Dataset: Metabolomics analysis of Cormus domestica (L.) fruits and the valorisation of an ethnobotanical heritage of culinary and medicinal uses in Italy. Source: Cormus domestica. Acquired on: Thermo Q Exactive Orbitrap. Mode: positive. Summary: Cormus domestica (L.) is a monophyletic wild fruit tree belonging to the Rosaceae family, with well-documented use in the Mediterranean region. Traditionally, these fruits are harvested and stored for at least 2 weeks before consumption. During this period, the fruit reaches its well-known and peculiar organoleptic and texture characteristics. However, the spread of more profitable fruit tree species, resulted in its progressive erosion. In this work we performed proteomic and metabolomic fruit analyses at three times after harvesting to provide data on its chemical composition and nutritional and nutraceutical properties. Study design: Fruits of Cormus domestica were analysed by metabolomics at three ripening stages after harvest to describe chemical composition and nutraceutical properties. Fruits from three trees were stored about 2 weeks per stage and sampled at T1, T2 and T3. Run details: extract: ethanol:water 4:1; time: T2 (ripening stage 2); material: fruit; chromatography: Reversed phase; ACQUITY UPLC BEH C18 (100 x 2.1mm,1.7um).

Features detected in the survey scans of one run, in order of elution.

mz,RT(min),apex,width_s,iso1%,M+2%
391.284,0.04,1.2e6,25,-,-
255.231,0.09,2.3e6,24,-,-
283.263,0.09,1.9e6,25,-,-
143.034,0.09,1.2e6,2,-,-
254.247,0.09,1.0e6,7,-,-
99.044,0.10,1.7e6,25,-,-
117.054,0.11,1.5e6,25,-,-
85.028,0.12,1.8e6,25,-,-
121.966,0.17,2.3e6,23,-,-
123.964,0.17,1.1e6,23,-,-
135.982,0.17,1.0e6,23,-,-
143.034,0.18,1.3e6,4,-,-
127.039,0.19,4.7e6,25,-,-
123.055,0.22,1.4e6,24,-,-
143.034,0.22,1.3e6,5,-,-
183.086,0.26,1.7e6,25,-,-
129.052,0.29,4.2e6,24,-,-
102.970,0.29,4.2e6,21,-,-
113.023,0.29,1.4e6,25,-,-
148.976,0.33,1.3e6,22,-,-
103.039,0.35,1.1e6,25,-,-
130.159,0.36,1.0e7,25,9,-
118.086,0.36,6.5e6,23,-,-
122.096,0.36,2.0e6,25,-,-
102.128,0.36,3.4e6,25,-,-
150.969,0.38,3.6e6,23,-,-
159.969,0.38,2.5e6,23,-,-
164.984,0.38,1.9e6,22,-,-
113.963,0.38,1.8e6,23,-,-
173.984,0.38,1.6e6,23,-,-
161.969,0.38,1.4e6,24,-,-
118.942,0.38,1.1e6,23,-,-
136.953,0.38,1.1e6,23,-,-
84.959,0.38,6.4e6,23,-,-
86.992,0.38,3.7e6,1,-,-
125.039,0.38,2.5e6,24,-,-
111.023,0.38,2.3e6,23,-,-
121.007,0.38,1.7e6,25,-,-
139.018,0.38,1.4e6,24,-,-
177.024,0.40,1.5e6,2,-,-
173.066,0.40,1.1e6,2,-,-
166.025,0.41,5.1e6,2,12,-
109.034,0.41,2.8e6,2,-,-
82.014,0.41,2.0e6,2,-,-
159.050,0.41,1.9e6,2,-,-
191.022,0.41,1.8e6,2,-,-
348.941,0.41,1.7e6,2,-,-
152.968,0.41,1.7e6,2,-,-
184.960,0.41,1.4e6,2,-,-
400.938,0.41,1.3e6,2,-,-
331.932,0.41,1.1e6,2,-,-
146.030,0.41,1.0e7,2,13,14
166.986,0.41,1.0e7,2,-,-
138.030,0.41,1.0e7,2,13,-
158.012,0.41,8.8e6,2,-,-
161.029,0.41,8.5e6,2,15,14
165.061,0.41,8.2e6,2,14,15
181.002,0.41,7.8e6,2,-,-
156.014,0.41,7.7e6,2,11,-
111.009,0.41,7.6e6,2,-,-
198.940,0.41,6.5e6,2,16,17
106.963,0.41,6.3e6,2,-,-
160.045,0.41,6.1e6,2,-,-
214.917,0.41,6.0e6,2,-,-
171.991,0.41,5.7e6,2,-,-
217.951,0.41,5.3e6,2,14,-
152.046,0.41,5.2e6,2,17,-
114.040,0.41,5.0e6,2,15,15
241.999,0.41,4.6e6,2,25,30
152.009,0.41,4.5e6,2,-,-
100.024,0.41,4.4e6,2,14,-
138.991,0.41,4.4e6,2,-,-
88.952,0.41,4.4e6,2,-,-
182.962,0.41,4.3e6,2,-,-
246.944,0.41,3.6e6,2,-,-
286.958,0.41,3.2e6,2,-,-
70.979,0.41,3.1e6,2,-,-
176.970,0.41,3.0e6,2,-,-
124.973,0.41,2.9e6,2,-,-
249.045,0.41,2.9e6,3,-,-
177.007,0.41,2.7e6,3,-,-
330.930,0.41,2.6e6,2,-,-
73.013,0.41,2.6e6,2,-,-
158.963,0.41,2.6e6,25,-,-
144.981,0.41,2.6e6,2,-,-
138.989,0.41,2.5e6,2,-,-
262.992,0.41,2.4e6,2,-,-
174.024,0.41,2.4e6,2,-,-
151.949,0.41,2.4e6,3,18,-
250.938,0.41,2.4e6,2,-,-
92.025,0.41,2.3e6,2,-,-
256.015,0.41,2.1e6,2,-,-
258.928,0.41,2.0e6,2,-,-
175.045,0.41,1.9e6,2,-,-
328.897,0.41,1.7e6,2,-,-
160.960,0.41,1.7e6,25,-,-
144.948,0.41,1.7e6,3,-,-
272.943,0.41,1.6e6,2,-,-
160.993,0.41,1.6e6,2,-,-
442.878,0.41,1.6e6,2,-,-
288.956,0.41,1.6e6,2,31,-
174.061,0.41,1.6e6,2,-,-
195.017,0.41,1.5e6,2,-,-
182.902,0.41,1.4e6,2,-,-
118.035,0.41,1.4e6,2,-,-
398.905,0.41,1.4e6,2,-,-
167.963,0.41,1.4e6,25,-,-
223.989,0.41,1.3e6,2,-,-
240.917,0.41,1.3e6,2,-,-
256.929,0.41,1.3e6,2,-,-
360.924,0.41,1.3e6,2,-,-
458.855,0.41,1.3e6,2,-,-
257.977,0.41,1.3e6,2,-,-
129.979,0.41,1.2e6,2,-,-
264.954,0.41,1.2e6,2,-,-
256.894,0.41,1.2e6,2,-,-
174.991,0.41,1.2e6,3,-,-
362.957,0.41,1.1e6,2,-,-
157.015,0.41,1.1e6,2,-,-
300.974,0.41,1.1e6,2,-,-
268.947,0.41,1.1e6,2,-,-
426.900,0.41,1.0e6,2,-,-
222.978,0.41,1.0e6,2,-,-
314.953,0.41,1.0e6,1,-,-
140.952,0.42,3.2e6,16,-,-
239.966,0.42,2.4e6,2,-,-
346.908,0.42,2.3e6,2,-,-
254.932,0.42,2.2e6,2,-,-
93.021,0.42,2.2e6,2,-,-
344.946,0.42,1.7e6,2,-,-
312.920,0.42,1.6e6,2,-,-
287.959,0.42,1.5e6,2,-,-
265.023,0.42,1.3e6,3,-,-
188.040,0.42,1.2e6,2,-,-
274.940,0.42,1.1e6,2,-,-
183.963,0.42,1.1e6,1,-,-
130.086,0.42,2.1e6,1,-,-
116.070,0.42,1.7e6,1,-,-
156.042,0.43,3.7e6,1,-,-
336.843,0.43,1.0e7,1,4,20
404.827,0.43,8.7e6,1,17,37
252.882,0.43,6.7e6,1,-,-
188.175,0.43,2.1e6,2,-,-
168.921,0.43,1.3e6,1,-,-
422.803,0.43,1.3e6,1,-,-
324.862,0.43,1.0e6,1,-,-
488.788,0.44,7.5e6,1,19,49
420.805,0.44,4.1e6,1,-,-
572.750,0.44,3.5e6,1,-,-
504.766,0.44,3.0e6,1,-,-
574.748,0.44,1.8e6,1,-,-
506.764,0.44,1.1e6,1,-,-
189.052,0.44,1.1e6,2,-,-
294.843,0.44,9.4e6,2,-,-
526.757,0.44,6.5e6,2,6,48
320.235,0.44,6.5e6,2,17,-
442.795,0.44,6.2e6,1,8,38
358.834,0.44,6.0e6,2,-,-
546.727,0.44,6.0e6,2,-,-
710.653,0.44,5.2e6,2,-,-
190.912,0.44,4.9e6,2,-,-
462.765,0.44,4.5e6,2,-,-
251.030,0.44,4.4e6,1,-,-
213.074,0.44,3.8e6,2,-,-
610.718,0.44,2.6e6,1,-,-
878.576,0.44,2.5e6,1,-,-
796.613,0.44,2.5e6,2,-,-
210.882,0.44,2.2e6,1,-,-
880.574,0.44,2.2e6,1,-,-
112.895,0.44,1.9e6,2,-,-
630.689,0.44,1.8e6,1,-,-
360.832,0.44,1.8e6,1,-,-
378.804,0.44,1.6e6,1,-,-
964.535,0.44,1.6e6,1,-,-
962.536,0.44,1.5e6,1,-,-
612.716,0.44,1.3e6,1,-,-
106.950,0.44,1.0e6,2,-,-
712.652,0.45,4.0e6,2,-,-
794.614,0.45,2.9e6,2,-,-
218.042,0.45,1.9e6,2,-,-
714.651,0.45,1.1e6,1,-,-
214.850,0.45,5.1e6,1,-,-
105.104,0.45,2.7e6,1,-,-
134.117,0.45,1.9e6,2,-,-
90.055,0.46,6.8e6,1,-,-
336.948,0.46,1.5e6,1,-,-
309.058,0.46,9.5e6,1,-,-
175.119,0.46,5.6e6,3,-,-
191.031,0.46,4.6e6,2,-,-
395.058,0.46,4.2e6,1,-,-
399.089,0.46,4.2e6,1,-,-
189.016,0.46,4.1e6,2,-,-
217.011,0.46,3.8e6,2,-,-
387.147,0.46,3.7e6,1,-,-
409.037,0.46,3.7e6,1,-,-
397.074,0.46,3.3e6,2,-,-
237.037,0.46,1.6e6,2,-,-
272.133,0.47,6.3e6,1,-,-
122.081,0.47,4.1e6,2,-,-
73.028,0.47,4.0e6,1,-,-
